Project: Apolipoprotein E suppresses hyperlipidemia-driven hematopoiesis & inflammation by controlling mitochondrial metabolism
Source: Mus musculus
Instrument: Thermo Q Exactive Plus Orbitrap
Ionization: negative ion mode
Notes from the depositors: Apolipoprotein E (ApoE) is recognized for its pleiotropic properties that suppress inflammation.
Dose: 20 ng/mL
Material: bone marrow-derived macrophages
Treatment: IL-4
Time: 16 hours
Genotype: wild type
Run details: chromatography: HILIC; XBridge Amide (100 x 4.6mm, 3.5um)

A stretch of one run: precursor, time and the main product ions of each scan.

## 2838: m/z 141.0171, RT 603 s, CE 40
* 59.014, int 100.0
* 59.264, int 1.2
* 69.916, int 1.2
* 78.525, int 1.0
* 80.766, int 1.2
* 85.976, int 1.2

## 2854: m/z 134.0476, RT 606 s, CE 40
* 72.369, int 5.2
* 134.047, int 100.0

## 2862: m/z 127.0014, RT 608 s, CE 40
* 59.014, int 18.8
* 85.030, int 100.0
* 85.066, int 10.7
* 88.041, int 25.6

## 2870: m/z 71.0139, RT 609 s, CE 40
* 54.538, int 13.7
* 71.014, int 100.0

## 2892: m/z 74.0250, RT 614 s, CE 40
* 74.025, int 100.0

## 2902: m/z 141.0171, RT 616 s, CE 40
* 52.311, int 1.2
* 59.014, int 100.0
* 70.670, int 1.2
* 72.474, int 1.3

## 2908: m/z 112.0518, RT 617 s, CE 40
* 106.111, int 0.5
* 112.052, int 100.0

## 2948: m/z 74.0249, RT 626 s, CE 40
* 74.025, int 100.0

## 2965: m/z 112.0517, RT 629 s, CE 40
* 112.052, int 100.0

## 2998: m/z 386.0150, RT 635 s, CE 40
* 59.014, int 94.7
* 139.002, int 100.0
* 140.005, int 65.4
* 141.017, int 71.9
* 176.142, int 3.1
* 221.006, int 23.8
* 222.008, int 37.1
* 225.158, int 3.9
* 307.105, int 3.4

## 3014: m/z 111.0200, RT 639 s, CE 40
* 50.793, int 12.6
* 74.285, int 11.5
* 78.924, int 10.0
* 92.425, int 12.0
* 111.020, int 100.0

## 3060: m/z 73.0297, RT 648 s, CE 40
* 73.030, int 100.0

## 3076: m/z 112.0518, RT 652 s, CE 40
* 112.052, int 100.0

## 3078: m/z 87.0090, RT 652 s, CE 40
* 57.231, int 55.3
* 59.412, int 55.3
* 59.594, int 56.7
* 63.505, int 62.0
* 63.595, int 62.0
* 63.853, int 49.3
* 63.960, int 60.2
* 64.576, int 54.2
* 87.009, int 100.0

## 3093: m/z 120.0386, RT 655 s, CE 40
* 73.897, int 48.1
* 94.030, int 87.2
* 94.980, int 100.0
* 98.112, int 54.9

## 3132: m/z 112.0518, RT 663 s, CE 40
* 110.036, int 0.8
* 112.052, int 100.0

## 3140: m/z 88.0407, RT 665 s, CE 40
* 59.014, int 3.2
* 88.041, int 100.0

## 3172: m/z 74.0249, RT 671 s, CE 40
* 60.427, int 4.2
* 66.426, int 4.2
* 68.453, int 3.9
* 69.236, int 4.3
* 74.025, int 100.0

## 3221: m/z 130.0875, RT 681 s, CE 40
* 88.041, int 1.6
* 130.088, int 100.0

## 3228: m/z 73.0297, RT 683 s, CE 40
* 73.030, int 100.0

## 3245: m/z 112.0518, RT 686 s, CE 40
* 69.010, int 0.6
* 112.052, int 100.0

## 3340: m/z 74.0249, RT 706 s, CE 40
* 52.709, int 2.0
* 57.451, int 1.6
* 60.493, int 2.3
* 63.450, int 1.6
* 67.612, int 2.2
* 74.025, int 100.0

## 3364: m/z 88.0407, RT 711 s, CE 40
* 88.041, int 100.0

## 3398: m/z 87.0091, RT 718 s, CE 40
* 68.268, int 14.2
* 78.104, int 13.7
* 87.009, int 100.0

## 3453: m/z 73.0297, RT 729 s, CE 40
* 72.993, int 4.9
* 73.030, int 100.0

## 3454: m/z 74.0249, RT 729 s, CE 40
* 57.351, int 2.1
* 64.805, int 2.1
* 74.025, int 100.0

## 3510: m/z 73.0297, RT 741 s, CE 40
* 72.275, int 100.0

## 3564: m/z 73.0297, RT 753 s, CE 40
* 60.439, int 2.6
* 73.030, int 100.0

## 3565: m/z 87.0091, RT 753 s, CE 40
* 64.434, int 10.3
* 87.009, int 100.0

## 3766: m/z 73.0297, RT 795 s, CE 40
* 57.284, int 100.0

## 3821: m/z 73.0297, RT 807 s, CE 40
* 65.253, int 100.0

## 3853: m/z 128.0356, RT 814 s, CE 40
* 127.897, int 3.9
* 128.010, int 2.1
* 128.036, int 100.0
* 128.072, int 1.8

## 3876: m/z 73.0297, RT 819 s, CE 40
* 58.479, int 100.0

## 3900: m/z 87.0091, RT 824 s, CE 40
* 52.045, int 11.9
* 54.925, int 12.4
* 87.009, int 100.0

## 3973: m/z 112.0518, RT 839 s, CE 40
* 68.996, int 1.4
* 112.052, int 100.0

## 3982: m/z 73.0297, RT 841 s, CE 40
* 72.624, int 2.7
* 72.994, int 3.6
* 73.030, int 100.0

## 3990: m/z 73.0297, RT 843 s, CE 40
* 68.373, int 100.0

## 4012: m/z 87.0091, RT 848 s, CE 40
* 57.161, int 12.7
* 87.009, int 100.0

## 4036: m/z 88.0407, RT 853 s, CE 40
* 66.403, int 1.3
* 88.041, int 100.0

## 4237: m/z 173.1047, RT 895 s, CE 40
* 76.970, int 3.6
* 111.009, int 1.4
* 131.083, int 32.3
* 154.948, int 100.0
* 155.947, int 5.3
* 173.105, int 1.5

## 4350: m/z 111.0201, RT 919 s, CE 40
* 65.998, int 6.9
* 67.019, int 9.5
* 111.020, int 100.0

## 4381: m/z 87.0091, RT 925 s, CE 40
* 53.709, int 18.3
* 67.756, int 17.5
* 68.195, int 19.9
* 84.082, int 18.9
* 87.009, int 100.0

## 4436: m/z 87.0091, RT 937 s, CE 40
* 77.423, int 11.5
* 78.393, int 11.8
* 87.009, int 100.0

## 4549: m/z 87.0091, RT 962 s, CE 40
* 55.175, int 14.1
* 87.009, int 100.0

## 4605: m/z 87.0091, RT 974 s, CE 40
* 57.532, int 15.1
* 87.009, int 100.0

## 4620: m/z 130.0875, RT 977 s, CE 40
* 88.040, int 3.1
* 130.088, int 100.0

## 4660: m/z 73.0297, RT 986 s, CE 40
* 55.954, int 2.6
* 73.030, int 100.0

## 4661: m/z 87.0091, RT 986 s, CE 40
* 52.406, int 15.0
* 56.693, int 16.6
* 66.728, int 19.2
* 87.009, int 100.0

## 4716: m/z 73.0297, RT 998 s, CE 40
* 68.240, int 2.8
* 73.030, int 100.0

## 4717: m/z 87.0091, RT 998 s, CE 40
* 51.043, int 13.3
* 87.009, int 100.0

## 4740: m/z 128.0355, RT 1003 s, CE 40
* 70.885, int 1.7
* 128.036, int 100.0

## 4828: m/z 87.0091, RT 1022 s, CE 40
* 55.000, int 13.3
* 58.584, int 16.3
* 67.373, int 15.1
* 87.009, int 100.0

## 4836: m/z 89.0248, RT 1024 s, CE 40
* 59.014, int 3.2
* 89.025, int 100.0

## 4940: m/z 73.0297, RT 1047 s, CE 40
* 72.993, int 4.2
* 73.030, int 100.0

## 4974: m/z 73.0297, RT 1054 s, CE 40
* 60.029, int 100.0

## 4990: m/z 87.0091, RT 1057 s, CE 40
* 52.144, int 11.6
* 55.271, int 13.6
* 55.456, int 11.6
* 62.838, int 13.6
* 69.450, int 11.7
* 87.009, int 100.0

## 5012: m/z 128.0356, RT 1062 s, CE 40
* 86.025, int 1.5
* 128.036, int 100.0

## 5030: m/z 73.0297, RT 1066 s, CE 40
* 63.506, int 100.0

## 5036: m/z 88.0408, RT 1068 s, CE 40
* 88.041, int 100.0

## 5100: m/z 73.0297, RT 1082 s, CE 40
* 54.382, int 2.5
* 73.030, int 100.0
